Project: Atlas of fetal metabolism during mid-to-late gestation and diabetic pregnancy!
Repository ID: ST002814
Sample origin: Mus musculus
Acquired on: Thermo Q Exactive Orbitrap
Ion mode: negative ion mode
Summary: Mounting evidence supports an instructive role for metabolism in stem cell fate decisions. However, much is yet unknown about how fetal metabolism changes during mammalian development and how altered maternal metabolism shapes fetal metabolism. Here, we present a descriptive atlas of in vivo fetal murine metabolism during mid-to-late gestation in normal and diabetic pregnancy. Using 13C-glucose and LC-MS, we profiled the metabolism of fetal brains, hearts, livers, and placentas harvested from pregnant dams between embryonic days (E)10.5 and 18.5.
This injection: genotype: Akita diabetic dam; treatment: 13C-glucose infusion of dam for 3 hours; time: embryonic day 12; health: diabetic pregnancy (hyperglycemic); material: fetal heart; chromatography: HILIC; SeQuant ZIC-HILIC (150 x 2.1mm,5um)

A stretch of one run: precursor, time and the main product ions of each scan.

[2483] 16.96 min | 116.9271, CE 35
116.9270:100 73.0281:24 60.9917:23 99.9243:16 72.9683:10 74.9923:4 59.0123:3

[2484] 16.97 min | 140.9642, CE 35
74.9923:100 75.9930:6 56.9943:5 117.0393:4 122.9661:3

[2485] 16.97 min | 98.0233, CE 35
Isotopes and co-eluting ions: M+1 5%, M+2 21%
98.0232:100 68.9943:10 60.9916:5 54.0090:3

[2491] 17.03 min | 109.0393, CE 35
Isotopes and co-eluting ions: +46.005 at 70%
69.8514:100 75.4987:86

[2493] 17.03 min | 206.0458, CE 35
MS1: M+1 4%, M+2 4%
166.0530:100 79.9555:7 74.9921:7 188.9383:5 140.9643:3 56.9944:2 162.9590:2

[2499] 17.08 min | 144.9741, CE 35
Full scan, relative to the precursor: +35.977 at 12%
56.9944:100 100.9844:19 101.0596:14 60.9918:14 99.0412:14 83.0490:9 100.9242:6 137.9220:5

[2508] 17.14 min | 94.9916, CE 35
94.9915:100 76.9686:56 58.9705:2

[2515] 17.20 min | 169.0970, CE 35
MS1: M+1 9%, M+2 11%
169.0968:100 125.0960:15 94.9917:13 71.0127:8 142.1225:7

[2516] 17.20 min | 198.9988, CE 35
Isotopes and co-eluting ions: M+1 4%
128.9954:100 68.9943:26 58.9924:21 146.9861:14 154.9581:10 78.9575:6 176.9409:3 90.9697:3 172.9754:2

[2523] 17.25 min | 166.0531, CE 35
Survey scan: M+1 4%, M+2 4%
166.0530:100 79.9559:33 68.9943:11 122.9662:5 140.9767:3 80.9637:3 60.9917:2

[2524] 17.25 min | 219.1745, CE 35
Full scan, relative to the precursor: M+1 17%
219.1746:100 94.9913:1

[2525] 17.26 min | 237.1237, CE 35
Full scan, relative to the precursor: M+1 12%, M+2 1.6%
237.1236:100 166.0530:33 193.1329:13 59.0124:3 50.9600:2

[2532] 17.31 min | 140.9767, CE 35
74.9924:100 56.9945:7 75.9933:6 60.9918:3 122.9665:3 122.9056:2

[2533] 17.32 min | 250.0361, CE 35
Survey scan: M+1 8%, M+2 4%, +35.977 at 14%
166.0531:100 214.9256:4 79.9558:2

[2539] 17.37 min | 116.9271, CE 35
116.9271:100 73.0280:22 60.9917:21 99.9243:19 72.9683:9 74.9922:5 99.0072:2 90.9701:2 56.8964:2 112.9696:2 87.0450:2 95.9073:1 52.0180:1

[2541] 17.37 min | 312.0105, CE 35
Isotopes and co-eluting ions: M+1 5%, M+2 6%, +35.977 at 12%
166.0529:100 79.9558:7 246.9299:6 93.9774:2 290.0947:2

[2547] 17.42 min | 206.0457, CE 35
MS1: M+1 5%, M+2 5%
166.0530:100 188.9378:9 74.9922:7 79.9557:7 56.9943:5 162.9588:4 140.9637:4 158.9752:2

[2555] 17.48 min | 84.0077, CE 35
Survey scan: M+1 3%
70.0208:100 69.3209:94 74.6957:94 72.9545:88

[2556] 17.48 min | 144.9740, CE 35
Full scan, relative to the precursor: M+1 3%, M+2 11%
56.9944:100 100.9841:18 60.9916:13 83.0487:9 101.0594:9 99.0413:6 100.9245:5 141.0730:3

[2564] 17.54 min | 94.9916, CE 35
94.9916:100 76.9686:58 58.9705:2

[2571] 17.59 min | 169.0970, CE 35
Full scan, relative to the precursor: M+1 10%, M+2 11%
169.0970:100 125.0956:11 71.0124:8 142.1225:5 94.9917:5 100.8715:4 80.1098:3 66.0646:3

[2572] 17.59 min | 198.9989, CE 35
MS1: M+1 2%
128.9954:100 68.9943:29 58.9925:19 146.9864:13 154.9588:5 78.9576:4 176.9411:3 130.9913:3 90.9699:2

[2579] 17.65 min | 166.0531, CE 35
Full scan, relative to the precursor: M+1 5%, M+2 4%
166.0530:100 79.9559:34 68.9943:12 122.9661:9 140.9765:6 60.9917:3 80.9638:3 56.9943:1

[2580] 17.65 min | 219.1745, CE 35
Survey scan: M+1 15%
219.1746:100 219.2099:1 219.0835:1 219.2540:1 219.1285:1

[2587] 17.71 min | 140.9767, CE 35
74.9923:100 56.9945:9 122.9664:5 75.9933:4 60.9917:4 70.9311:2 97.0646:2 140.9769:2 123.0605:2 138.9979:2

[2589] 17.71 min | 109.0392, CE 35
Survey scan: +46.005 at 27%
101.7652:100 78.1189:92 81.6365:88 54.5412:86 69.7328:83 56.4399:83 54.0038:73

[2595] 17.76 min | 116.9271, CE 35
116.9271:100 73.0280:25 60.9917:24 99.9243:20 72.9683:12 59.0123:2 100.9246:2

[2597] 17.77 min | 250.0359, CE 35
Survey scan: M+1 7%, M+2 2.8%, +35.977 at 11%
166.0530:100 79.9560:3 166.0744:3

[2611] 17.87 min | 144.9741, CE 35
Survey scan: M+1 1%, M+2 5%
56.9944:100 100.9841:15 60.9916:12 101.0591:6 83.0486:5 99.0413:4

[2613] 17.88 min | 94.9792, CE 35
76.9686:100 94.9792:73 58.9705:2

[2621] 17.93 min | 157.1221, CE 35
90.9699:100 157.1221:79 113.0593:6 133.0169:2 74.9921:2

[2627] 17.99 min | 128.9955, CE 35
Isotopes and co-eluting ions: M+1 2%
128.9953:100 58.9924:89 68.9942:74 85.0281:9 72.0384:4 99.9394:4 118.8590:3 51.0131:3

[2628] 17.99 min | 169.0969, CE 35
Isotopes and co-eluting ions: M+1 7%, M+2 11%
169.0968:100 125.0958:13 71.0125:8

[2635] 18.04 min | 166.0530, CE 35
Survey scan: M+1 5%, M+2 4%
166.0530:100 79.9559:35 122.9661:21 68.9943:15 140.9767:13 60.9917:8 80.9637:3 56.9944:2

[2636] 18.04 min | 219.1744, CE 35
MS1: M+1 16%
219.1746:100 219.1400:1 219.0894:1 219.2191:1 219.2715:1 219.2484:1

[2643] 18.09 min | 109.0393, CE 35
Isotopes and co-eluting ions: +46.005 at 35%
91.2403:100 91.2455:41 60.8812:32

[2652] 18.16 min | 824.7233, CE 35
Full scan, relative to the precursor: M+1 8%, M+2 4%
612.7968:100 166.0534:82 506.8297:66 400.8657:30 542.1833:21 192.1991:19

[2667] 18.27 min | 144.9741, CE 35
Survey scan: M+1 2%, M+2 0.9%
56.9944:100 100.9841:18 60.9917:14 99.0412:5

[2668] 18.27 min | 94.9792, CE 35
76.9685:100 94.9791:76 58.9704:2

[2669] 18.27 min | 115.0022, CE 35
71.0124:100 68.9942:12 71.0488:11 115.0019:6 59.9840:4 87.0548:4 75.0072:3 80.9958:3

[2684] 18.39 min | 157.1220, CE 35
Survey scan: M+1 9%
157.1220:100 90.9699:99 113.0592:6 59.0126:3

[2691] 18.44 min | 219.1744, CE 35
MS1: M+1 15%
219.1745:100 219.2603:1 219.2103:1 219.2169:1 219.0996:1 219.0777:1

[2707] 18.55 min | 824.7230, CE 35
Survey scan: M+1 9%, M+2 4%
612.7928:100 718.7608:58 506.8305:40 427.8347:36 622.8132:35 720.4777:35

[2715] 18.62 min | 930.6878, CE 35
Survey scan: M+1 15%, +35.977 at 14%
612.7904:100 146.0046:73 139.9538:69 91.1241:59 95.9497:59

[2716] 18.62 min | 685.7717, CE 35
171.2676:100 172.6462:99 196.0839:94 64.0384:93 149.4014:89 62.6420:83 58.1955:76

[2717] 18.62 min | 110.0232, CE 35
72.5863:100 89.2121:97 78.9640:88 68.0126:85 69.5723:84 64.5139:80

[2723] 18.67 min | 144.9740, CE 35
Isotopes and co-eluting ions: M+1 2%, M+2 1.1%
56.9944:100 100.9841:20 60.9917:14 99.0412:4

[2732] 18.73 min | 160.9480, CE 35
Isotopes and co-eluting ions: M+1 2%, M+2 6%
60.9917:100 72.9683:62 116.9582:15 120.9708:2

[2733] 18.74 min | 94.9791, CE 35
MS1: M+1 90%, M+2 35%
76.9685:100 94.9791:78

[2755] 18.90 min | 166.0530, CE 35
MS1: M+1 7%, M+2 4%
166.0529:100 122.9661:39 79.9558:35 68.9943:25 140.9767:21 60.9917:13 56.9944:4 80.9638:3 122.9304:1

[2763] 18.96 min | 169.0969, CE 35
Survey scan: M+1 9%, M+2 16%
169.0970:100 125.0964:16 141.9433:9

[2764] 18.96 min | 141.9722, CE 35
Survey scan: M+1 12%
97.9824:100 60.9916:66 78.9985:51 139.1674:49 74.9660:39 95.9846:36 103.9113:34

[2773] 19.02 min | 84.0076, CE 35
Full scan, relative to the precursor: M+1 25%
63.6891:100 61.8459:99 65.5485:97

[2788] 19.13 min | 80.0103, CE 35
58.6262:100 52.7651:95

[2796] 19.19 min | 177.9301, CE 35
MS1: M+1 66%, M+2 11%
108.9328:100 78.9575:96 124.0887:56 174.1889:54 60.9538:48 60.9918:45

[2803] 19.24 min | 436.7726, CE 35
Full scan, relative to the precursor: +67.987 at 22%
236.8604:100 72.9684:3 236.8354:3

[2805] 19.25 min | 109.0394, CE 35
90.6148:100 86.4253:96 69.3568:94 89.3320:93 72.9527:87 86.8013:84 58.2520:81

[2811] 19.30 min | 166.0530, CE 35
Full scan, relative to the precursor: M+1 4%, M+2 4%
166.0529:100 79.9558:36 68.9943:17 80.9637:3 122.9660:3 140.9767:2 60.9915:1

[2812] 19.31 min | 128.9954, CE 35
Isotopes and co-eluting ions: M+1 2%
128.9954:100 58.9925:96 68.9943:72 85.0278:10 119.0511:3 124.9095:3 57.0332:3

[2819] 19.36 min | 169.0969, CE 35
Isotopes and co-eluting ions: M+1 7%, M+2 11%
169.0968:100 142.1219:11 125.0958:11 71.0125:11 153.0906:5 85.9102:5 148.0033:5 77.9006:5 73.0698:4
